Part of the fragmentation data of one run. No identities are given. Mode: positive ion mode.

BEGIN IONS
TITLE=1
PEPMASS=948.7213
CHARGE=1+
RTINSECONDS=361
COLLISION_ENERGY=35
109.0025 44
113.9640 38
117.0915 46
120.0522 34
125.0815 34
133.0862 90
134.8785 39
371.9013 63
399.7541 58
429.9376 61
489.1456 64
666.2769 66
720.5421 65
932.6923 100
END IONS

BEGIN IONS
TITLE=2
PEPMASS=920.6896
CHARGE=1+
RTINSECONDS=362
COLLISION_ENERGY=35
94.1097 20
105.0429 29
129.9121 32
133.0861 100
134.0890 36
149.9036 39
773.1659 55
END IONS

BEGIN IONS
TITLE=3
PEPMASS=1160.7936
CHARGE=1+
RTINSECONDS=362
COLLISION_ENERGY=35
118.1477 2
128.9806 2
138.8380 2
223.7532 3
383.2654 3
455.3061 2
510.9995 3
626.0074 3
654.5191 5
803.1235 3
995.7147 3
1013.7236 6
1116.7894 3
1160.7946 100
END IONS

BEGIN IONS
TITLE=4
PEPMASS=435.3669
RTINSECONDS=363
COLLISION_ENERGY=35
83.0854 44
169.0861 100
222.2027 38
270.9784 31
322.2161 34
356.8215 39
417.7288 36
END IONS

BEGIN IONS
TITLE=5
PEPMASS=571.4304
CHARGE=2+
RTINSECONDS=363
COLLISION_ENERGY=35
117.0914 10
133.0861 100
134.0893 19
153.4153 9
173.4621 100
177.1124 41
177.6834 10
178.8116 10
186.8413 13
203.3898 11
225.3612 11
239.1499 14
283.1763 17
327.2031 15
349.9499 12
371.2294 23
372.2320 21
373.2348 20
376.2315 12
437.6864 14
554.5121 19
555.4377 42
573.3601 26
586.2591 15
612.1142 13
762.0848 14
816.3697 14
994.7460 14
END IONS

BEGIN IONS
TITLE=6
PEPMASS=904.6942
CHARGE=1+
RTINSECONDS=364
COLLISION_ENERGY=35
108.9747 45
133.0862 100
172.9045 72
194.9133 67
219.0374 69
221.0842 69
266.0446 76
285.3526 74
392.2049 72
641.5588 83
830.6114 99
END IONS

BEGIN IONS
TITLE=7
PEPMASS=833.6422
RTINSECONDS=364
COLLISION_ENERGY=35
89.0598 44
98.9728 16
133.0861 57
149.0734 27
184.0733 33
221.1389 30
291.6807 35
293.8724 33
298.7209 34
391.8546 30
448.9377 28
516.3844 33
635.2157 46
765.8389 35
815.7594 35
816.6075 36
833.6414 100
END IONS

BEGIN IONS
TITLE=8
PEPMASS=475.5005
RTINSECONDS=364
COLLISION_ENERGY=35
70.9823 2
103.9118 2
138.1751 2
166.0950 2
208.0349 2
269.0466 3
475.5002 100
END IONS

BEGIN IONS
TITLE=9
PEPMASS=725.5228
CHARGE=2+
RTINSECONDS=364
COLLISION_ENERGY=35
133.0861 52
140.0339 14
147.3331 16
147.3429 18
147.3529 34
147.3622 44
147.3719 17
147.3822 17
166.5875 15
173.4576 100
175.7907 15
177.1120 27
183.2176 15
184.0738 17
195.1635 14
301.6101 18
316.2483 15
401.6540 18
408.8546 16
439.6675 16
445.3845 17
659.7228 15
688.0658 20
727.5670 19
730.5541 15
943.9173 17
1013.6061 17
1328.7509 20
END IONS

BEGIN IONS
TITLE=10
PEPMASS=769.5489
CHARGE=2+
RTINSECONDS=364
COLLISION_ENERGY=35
131.0705 8
133.0861 100
161.1174 10
173.4565 26
177.1125 48
199.1260 13
221.1388 23
283.1758 10
291.8157 6
297.3158 8
341.3427 16
353.2177 9
385.3687 8
397.2430 11
464.5716 6
670.1044 7
670.5176 13
712.2029 7
727.0860 6
761.0382 6
761.5427 7
1004.7560 7
1092.6803 8
1125.8199 8
1169.8571 9
1213.8835 16
1301.9308 9
1494.0289 7
END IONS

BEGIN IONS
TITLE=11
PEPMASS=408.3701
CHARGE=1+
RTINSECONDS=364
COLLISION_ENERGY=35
66.9177 37
89.0597 100
162.7975 31
195.1227 78
196.1266 50
220.2602 32
274.8282 37
END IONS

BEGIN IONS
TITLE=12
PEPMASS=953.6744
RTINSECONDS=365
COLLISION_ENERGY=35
98.1100 5
110.8877 6
121.8835 5
131.9609 7
133.0860 11
191.2310 8
209.2342 8
380.7273 10
953.6770 100
END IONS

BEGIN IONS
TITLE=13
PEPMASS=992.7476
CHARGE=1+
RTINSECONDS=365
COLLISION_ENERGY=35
113.8931 21
117.0991 24
133.0862 100
141.8907 32
174.8403 36
177.1131 48
205.7777 31
238.8250 36
384.0751 38
422.7806 38
433.0137 44
455.4257 35
490.9990 35
507.5848 36
598.6747 37
958.7874 44
976.1814 46
END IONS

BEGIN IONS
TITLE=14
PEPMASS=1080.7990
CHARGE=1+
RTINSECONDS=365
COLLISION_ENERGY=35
117.0913 32
133.0860 100
172.1035 29
175.0966 28
178.1650 28
277.6953 34
329.0719 36
347.1614 37
357.9087 34
426.4634 36
549.5001 53
554.9562 37
690.6499 39
922.8196 37
1008.2614 45
1029.1515 38
END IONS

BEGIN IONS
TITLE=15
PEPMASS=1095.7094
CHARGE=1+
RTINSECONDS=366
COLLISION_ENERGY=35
115.9251 6
120.0809 37
207.1130 13
225.2237 9
249.0090 10
300.1347 9
318.1460 14
372.1750 9
377.8889 10
431.0002 11
555.0828 10
564.2836 21
582.2931 95
594.7698 9
596.5551 9
649.5098 9
662.4694 10
822.5782 9
929.9067 10
1095.6985 100
END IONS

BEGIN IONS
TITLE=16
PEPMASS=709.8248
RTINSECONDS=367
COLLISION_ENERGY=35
89.0604 58
97.9570 15
125.1079 14
133.0871 53
144.1028 15
177.1135 19
190.2225 16
227.2022 24
236.1517 82
237.1546 26
246.0208 16
383.1461 34
439.2083 21
440.2110 33
454.3571 20
472.3685 43
473.3709 66
495.2712 24
496.2750 92
552.3375 53
608.4014 67
631.7189 16
664.4650 100
END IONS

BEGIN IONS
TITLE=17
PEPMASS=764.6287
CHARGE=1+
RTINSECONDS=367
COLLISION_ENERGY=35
86.0965 53
86.0989 10
121.1178 9
123.8841 9
128.9782 10
149.1268 15
157.8783 13
170.8590 13
184.0741 24
217.1552 100
224.0651 15
337.9552 19
477.4432 51
505.4379 50
571.0322 17
577.5227 27
585.6651 17
588.4577 15
622.5168 44
693.5919 30
721.5849 34
END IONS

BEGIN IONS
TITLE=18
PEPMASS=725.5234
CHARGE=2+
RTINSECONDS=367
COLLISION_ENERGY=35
133.0861 100
161.1181 6
173.4579 89
173.4672 14
175.0972 6
177.1125 51
199.1257 9
207.6396 7
221.1388 22
229.6519 6
251.6652 7
283.1759 11
309.1916 7
341.3426 14
342.3459 7
353.2179 12
385.3692 8
397.2448 10
717.5117 10
725.5219 14
960.5943 10
1004.6231 8
1036.7695 7
1048.6520 7
1092.6710 7
1169.8560 7
1213.8806 7
1445.7347 5
END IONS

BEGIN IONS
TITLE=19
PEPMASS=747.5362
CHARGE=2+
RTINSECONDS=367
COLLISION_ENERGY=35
133.0861 77
134.0895 18
173.1832 6
173.4603 100
177.1126 33
178.1163 6
188.0006 6
190.9979 7
193.7138 5
198.2411 6
217.1550 8
221.1384 8
314.9709 6
395.5092 8
440.5580 7
532.4564 8
549.3360 8
731.5414 12
740.0272 11
740.5187 9
749.0391 8
749.5375 16
END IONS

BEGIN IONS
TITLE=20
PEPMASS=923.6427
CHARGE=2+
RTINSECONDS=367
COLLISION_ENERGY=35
149.0451 11
149.6541 11
158.2633 10
173.4620 100
177.1125 21
185.9514 11
197.2035 12
225.0437 15
281.0515 14
285.0102 33
299.0630 36
355.0712 84
359.0291 46
371.1025 62
429.0906 30
445.1216 28
527.1799 14
722.3255 14
805.7439 14
811.6339 13
891.7866 15
899.1808 16
980.6998 14
1157.9297 16
1314.8160 16
END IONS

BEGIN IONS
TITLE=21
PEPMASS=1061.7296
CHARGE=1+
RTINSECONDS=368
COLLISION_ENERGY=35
120.0807 14
142.9977 4
187.1446 7
188.1436 7
207.1134 15
231.1136 5
235.2096 4
270.1655 5
318.1448 15
334.2029 4
340.7750 4
403.2352 6
413.2195 6
427.4901 5
431.2298 9
447.2038 7
464.4029 5
465.2181 7
550.3047 8
560.2885 9
578.2974 28
596.3087 100
783.5559 5
END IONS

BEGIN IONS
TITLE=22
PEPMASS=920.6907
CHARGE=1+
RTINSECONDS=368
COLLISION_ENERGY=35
105.0408 60
133.0862 83
135.1010 69
144.8496 74
194.1825 89
209.7614 75
212.9630 68
216.9814 99
227.8109 75
260.9762 80
296.0244 92
397.0359 100
494.6629 91
524.0280 89
536.5463 94
713.6312 98
END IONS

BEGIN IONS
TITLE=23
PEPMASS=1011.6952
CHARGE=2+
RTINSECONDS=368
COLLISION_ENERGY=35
161.4337 11
173.4621 100
285.2878 10
327.6326 11
471.8429 12
547.4890 14
703.3891 14
875.7374 24
1232.4852 14
1382.8947 13
1477.2697 14
END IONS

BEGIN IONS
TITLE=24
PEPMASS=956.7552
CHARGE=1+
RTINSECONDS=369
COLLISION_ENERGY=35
97.8846 2
115.8773 2
183.0253 3
302.3729 4
306.7578 4
352.1927 3
396.3234 3
514.8377 4
571.1775 4
644.7745 4
744.3779 4
956.7563 100
END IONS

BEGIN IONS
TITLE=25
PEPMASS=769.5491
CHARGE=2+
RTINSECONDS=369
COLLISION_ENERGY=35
133.0861 100
134.0896 7
173.4533 9
173.4617 69
175.0969 7
177.1125 53
199.1255 6
221.1390 18
283.1754 13
309.1912 8
327.2020 7
341.3423 12
353.2179 11
385.3697 15
397.2453 8
761.0333 9
761.5369 8
769.5400 12
1004.6194 10
1031.6249 6
1049.6530 7
1081.7999 7
1124.8251 9
1125.8246 7
1169.8518 8
1213.8793 8
1300.9342 7
1344.9636 7
END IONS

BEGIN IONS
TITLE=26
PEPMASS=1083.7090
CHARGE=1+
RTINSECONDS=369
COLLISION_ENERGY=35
124.1422 2
137.8590 2
147.0212 2
150.9033 2
185.8764 3
288.0002 3
350.2879 3
418.8581 3
436.5266 3
544.2739 4
722.5082 4
783.1538 4
805.5436 4
823.5579 6
890.6395 4
916.3243 3
936.6453 10
1048.1774 3
1083.7102 100
END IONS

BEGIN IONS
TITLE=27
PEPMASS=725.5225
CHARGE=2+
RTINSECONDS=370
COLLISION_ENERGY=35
133.0861 96
137.8734 8
149.4912 8
171.0321 8
171.2655 8
173.4602 100
177.1125 48
182.7468 8
192.2530 8
196.5176 11
207.1857 12
221.1389 26
256.1490 10
291.7913 9
309.1901 11
335.8287 10
341.3416 17
355.7935 11
359.6086 10
369.8998 10
376.6617 10
385.3687 11
424.6298 9
740.2947 11
782.3972 10
870.3312 11
951.1479 10
1099.8743 10
END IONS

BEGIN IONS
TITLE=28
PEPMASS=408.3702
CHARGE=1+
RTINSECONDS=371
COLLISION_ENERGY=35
79.9264 32
80.9477 40
89.0599 80
104.0346 32
111.8461 37
133.0863 41
153.9810 34
195.1233 100
196.1260 54
364.3138 41
392.3446 43
END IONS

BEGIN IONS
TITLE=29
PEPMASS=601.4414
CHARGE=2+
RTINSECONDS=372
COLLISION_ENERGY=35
113.1722 5
117.0910 8
118.0942 6
121.5972 5
133.0860 41
133.0907 6
134.0892 10
153.4356 7
171.7256 6
173.4534 19
173.4629 100
177.1127 17
188.7916 6
198.1399 7
198.2333 5
202.0312 7
221.1394 11
227.2581 7
232.6908 9
320.6874 7
473.2919 11
520.5345 8
585.4471 14
END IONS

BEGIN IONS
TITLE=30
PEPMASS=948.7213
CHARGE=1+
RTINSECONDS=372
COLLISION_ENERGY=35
117.0907 36
133.0862 100
177.1124 44
200.0706 40
306.0812 37
306.9886 37
458.6837 46
462.6953 45
608.7122 49
758.0837 49
763.6021 50
881.5256 56
END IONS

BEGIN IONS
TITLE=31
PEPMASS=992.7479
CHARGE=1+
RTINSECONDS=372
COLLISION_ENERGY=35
104.0540 51
107.1176 51
145.1664 83
349.7816 96
745.7312 100
815.4571 91
END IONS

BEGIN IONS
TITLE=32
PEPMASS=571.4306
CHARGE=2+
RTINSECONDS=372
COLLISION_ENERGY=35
133.0861 100
134.0898 12
145.0764 25
147.3369 12
147.3451 17
147.3555 39
147.3661 20
147.3851 12
153.1151 11
173.4624 77
177.1125 43
177.8837 12
191.0317 11
203.2666 12
209.2739 11
213.1278 11
252.0116 12
342.9508 12
343.3123 13
371.2286 18
372.2331 16
373.2345 36
458.8042 12
459.4384 11
555.4380 65
573.3627 19
640.0704 14
944.5011 15
END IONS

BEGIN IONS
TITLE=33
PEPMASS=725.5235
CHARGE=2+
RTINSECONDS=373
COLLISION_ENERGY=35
131.0704 9
133.0860 100
173.4564 43
173.4657 20
177.1124 49
199.1257 13
221.1387 26
221.6409 6
283.1753 7
341.3425 13
353.2180 6
385.3686 8
397.2442 8
717.5136 8
725.5218 13
784.4924 7
872.5413 6
916.5665 6
943.5748 6
1004.6190 8
1048.6406 7
1049.6559 7
1125.8301 7
1168.8519 11
1212.8784 8
1289.6558 6
1370.2622 6
1407.6945 6
END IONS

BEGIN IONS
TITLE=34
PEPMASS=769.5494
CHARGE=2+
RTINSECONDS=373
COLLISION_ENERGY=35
131.0704 13
133.0860 100
173.4603 92
177.1124 55
199.1255 16
214.6135 7
221.1389 28
239.1489 9
249.9211 7
265.1652 8
283.1743 9
309.1922 13
327.2022 9
341.3424 24
342.3448 6
352.8774 6
353.2170 12
385.3699 13
761.5338 12
769.5502 22
916.5663 7
960.5989 7
1093.6713 7
1169.8480 9
1197.7153 6
1213.8816 13
1300.9292 8
1345.9506 8
END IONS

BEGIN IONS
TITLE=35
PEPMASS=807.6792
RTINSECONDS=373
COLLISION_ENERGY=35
87.0999 10
184.0730 9
199.1810 13
227.1761 15
231.1707 100
232.1742 27
245.1867 6
246.1900 7
344.2553 12
345.2583 10
438.8290 7
486.4529 7
490.4478 8
503.4596 19
504.4622 46
531.4540 28
532.4568 63
536.4514 9
549.4632 9
550.4693 13
590.5241 9
601.7448 8
617.5421 11
645.5423 11
649.5383 9
663.5518 65
734.6254 30
762.6198 71
END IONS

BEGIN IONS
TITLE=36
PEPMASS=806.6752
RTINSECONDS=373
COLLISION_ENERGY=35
155.1179 4
184.0738 9
185.1649 5
186.1493 6
199.1810 18
227.1759 15
231.1709 100
245.1865 8
344.2561 17
374.3806 6
390.3755 13
413.2766 8
418.3692 8
489.4447 6
503.4595 61
517.4393 7
531.4547 60
535.4478 8
548.4805 10
549.4647 12
616.5443 12
644.5396 9
648.5338 13
662.5497 53
733.6239 27
761.6180 50
END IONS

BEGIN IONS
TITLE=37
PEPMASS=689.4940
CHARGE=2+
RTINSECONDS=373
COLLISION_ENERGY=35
133.0860 66
150.0777 10
156.5757 9
161.6968 8
164.0932 85
173.4570 100
173.4666 32
177.1127 21
178.6325 9
184.0739 18
185.4491 9
185.4891 7
201.3008 8
209.3820 10
249.1062 9
254.1913 10
269.9759 10
282.3329 10
284.7265 10
535.4736 19
554.7913 11
614.7086 10
691.5359 22
851.0017 12
869.1231 11
END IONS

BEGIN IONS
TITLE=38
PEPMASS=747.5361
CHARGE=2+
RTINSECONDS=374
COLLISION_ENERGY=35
129.4722 8
131.3735 8
133.0860 100
134.0892 10
157.2827 13
160.8394 9
172.9793 10
173.4552 73
173.4648 91
177.1125 40
178.1169 11
183.1905 10
207.8016 12
213.8117 11
215.5341 12
221.1385 32
255.3060 12
281.5936 12
304.7866 13
624.3436 13
661.9637 13
731.5444 21
749.0406 18
749.5319 22
1146.2317 12
END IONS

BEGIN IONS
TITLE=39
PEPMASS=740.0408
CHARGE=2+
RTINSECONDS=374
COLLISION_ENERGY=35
133.0863 19
143.1963 12
146.7259 11
147.3423 21
147.3531 42
147.3625 35
147.3727 18
147.3821 14
153.7011 10
153.9759 13
159.9287 12
160.3052 11
173.4579 100
183.9931 13
184.9620 14
328.9198 14
410.0229 15
551.5043 29
599.5032 41
713.5465 14
1050.8085 19
1290.1985 18
END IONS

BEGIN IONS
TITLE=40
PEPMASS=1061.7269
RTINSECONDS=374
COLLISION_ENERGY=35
102.0265 7
113.9473 8
120.0808 19
126.1357 11
217.1980 13
504.9988 14
564.2797 17
578.2963 18
579.4075 15
582.2933 100
593.9581 17
596.3082 29
617.0381 14
828.0118 17
971.6149 14
982.6188 16
END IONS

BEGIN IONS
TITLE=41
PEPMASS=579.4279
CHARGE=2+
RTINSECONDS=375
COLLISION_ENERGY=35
117.0910 18
118.6073 8
120.1617 9
121.7876 9
133.0860 100
134.0899 10
173.4561 84
173.4656 48
176.6785 14
177.1126 55
184.9467 11
192.7681 11
199.1253 29
200.1676 13
215.1558 14
218.9738 13
221.1385 41
229.6514 13
244.4776 14
265.1649 19
313.3103 15
316.5113 14
317.0929 15
337.8836 17
707.7806 14
707.9525 14
964.7134 19
END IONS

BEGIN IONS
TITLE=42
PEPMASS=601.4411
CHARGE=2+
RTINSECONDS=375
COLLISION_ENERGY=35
114.8705 4
115.4010 4
118.6733 4
118.7709 4
121.2845 4
133.0860 55
134.0895 6
138.0566 5
140.5314 5
173.4596 100
177.1124 22
178.1164 6
221.1381 8
260.1568 6
270.4857 6
298.8640 7
313.0990 5
341.8342 6
417.2601 8
444.0173 8
530.3101 6
573.5474 7
979.9598 7
999.7029 7
1004.3522 7
1065.7946 8
1101.8560 6
END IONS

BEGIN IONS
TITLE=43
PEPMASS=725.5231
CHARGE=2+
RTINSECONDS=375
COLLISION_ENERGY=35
133.0860 100
134.0894 16
161.1173 6
173.4603 82
175.0966 7
177.1123 55
178.1156 9
221.1385 21
221.6400 7
243.1522 8
252.1680 8
265.1650 7
283.1752 15
309.1915 7
341.3428 13
342.3461 8
385.3686 11
529.4575 7
718.0137 10
856.5228 6
916.5660 8
960.5988 8
961.5972 8
1005.6211 9
1081.7966 9
1125.8313 9
1169.8524 9
1170.8679 6
END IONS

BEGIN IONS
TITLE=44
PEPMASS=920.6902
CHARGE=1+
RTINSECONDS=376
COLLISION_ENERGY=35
104.9118 39
133.0863 100
184.2209 58
267.1289 59
337.3800 61
432.1440 64
470.3612 69
774.4001 79
END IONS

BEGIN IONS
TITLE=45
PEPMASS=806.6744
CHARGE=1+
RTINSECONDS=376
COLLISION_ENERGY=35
155.1183 4
185.1651 7
186.1492 5
199.1809 13
227.1758 13
231.1708 100
344.2556 16
374.3800 5
390.3750 8
413.2777 8
418.3697 5
485.4489 4
503.4590 55
531.4535 69
535.4484 7
548.4795 8
549.4637 15
616.5420 8
644.5383 9
648.5322 22
662.5482 35
733.6221 23
761.6163 44
END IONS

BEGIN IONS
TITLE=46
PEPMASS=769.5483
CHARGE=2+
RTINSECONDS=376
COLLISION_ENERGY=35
133.0860 100
173.4608 81
175.0969 9
177.1125 40
188.5444 5
191.7437 6
199.1260 15
221.1387 27
231.1494 5
234.2670 6
251.6642 6
309.1913 12
324.8010 7
335.9164 6
341.3427 10
358.5270 6
435.3604 6
450.0367 6
467.8004 7
649.1771 7
681.1625 6
761.5391 7
769.5560 8
825.4752 6
1048.6453 10
1136.7004 8
1168.8539 7
1326.3348 7
END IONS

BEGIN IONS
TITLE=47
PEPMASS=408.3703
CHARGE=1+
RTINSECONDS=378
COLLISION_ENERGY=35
71.0855 41
82.0756 40
89.0598 61
133.0863 61
195.1230 100
196.1263 58
266.0982 34
322.6530 36
396.8628 33
END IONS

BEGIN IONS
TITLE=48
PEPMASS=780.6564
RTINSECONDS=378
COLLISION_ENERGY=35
86.0964 80
87.0997 6
185.1649 11
186.1494 7
199.1810 13
213.1604 7
227.1758 12
231.1708 100
232.1743 14
344.2560 17
392.3555 9
413.2785 7
477.4436 40
504.4628 6
505.4385 48
522.4641 7
523.4500 9
532.4567 10
533.4607 20
590.5268 5
618.5197 5
622.5176 13
636.5336 32
650.5394 14
664.5527 8
707.6068 22
735.6063 29
763.6240 15
END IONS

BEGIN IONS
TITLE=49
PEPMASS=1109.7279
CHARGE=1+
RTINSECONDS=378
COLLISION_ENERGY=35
120.0810 41
128.8564 4
167.9231 6
194.7691 5
207.1135 12
217.0974 6
318.1462 16
320.0870 6
378.4220 6
402.4448 6
431.2313 8
455.5222 7
578.2993 43
596.3092 100
962.6603 9
1109.7231 59
END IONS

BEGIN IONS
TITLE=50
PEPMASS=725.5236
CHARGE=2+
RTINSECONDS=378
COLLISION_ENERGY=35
124.0809 7
133.0861 100
161.1180 7
173.4588 72
175.0966 10
177.1124 42
221.1388 37
251.6655 10
265.1644 8
283.1756 9
297.3155 7
309.1920 8
341.3427 14
353.2172 9
356.3024 7
385.3691 16
397.2450 7
590.8693 8
717.0024 8
717.5112 9
725.5201 14
828.5104 7
872.5428 8
916.5731 7
1049.6564 9
1080.7969 11
1124.8333 8
1168.8624 8
END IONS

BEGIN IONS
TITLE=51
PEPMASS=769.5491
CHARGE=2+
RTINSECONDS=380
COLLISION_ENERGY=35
131.0703 16
133.0860 100
155.0992 8
173.4574 72
173.4669 17
175.0969 7
177.1124 55
221.1388 36
251.6647 9
265.1650 14
283.1756 9
297.3162 9
309.1919 8
341.3425 21
385.3687 14
397.2450 10
617.3718 9
761.5373 9
769.5455 17
916.8739 6
1048.6445 10
1049.6487 8
1081.7999 7
1092.6799 7
1136.6963 10
1212.8823 7
1300.9299 13
1354.6655 8
END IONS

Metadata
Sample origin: Homo sapiens
Instrument: Obitrap ID-X Tribrid
Sample: time: 219 days post-mortem; decomposition stage: Skeletonised; clinical group: deceased body donor; method: reversed-phase C18, positive ESI, lipidomics; material: tibial bone
Data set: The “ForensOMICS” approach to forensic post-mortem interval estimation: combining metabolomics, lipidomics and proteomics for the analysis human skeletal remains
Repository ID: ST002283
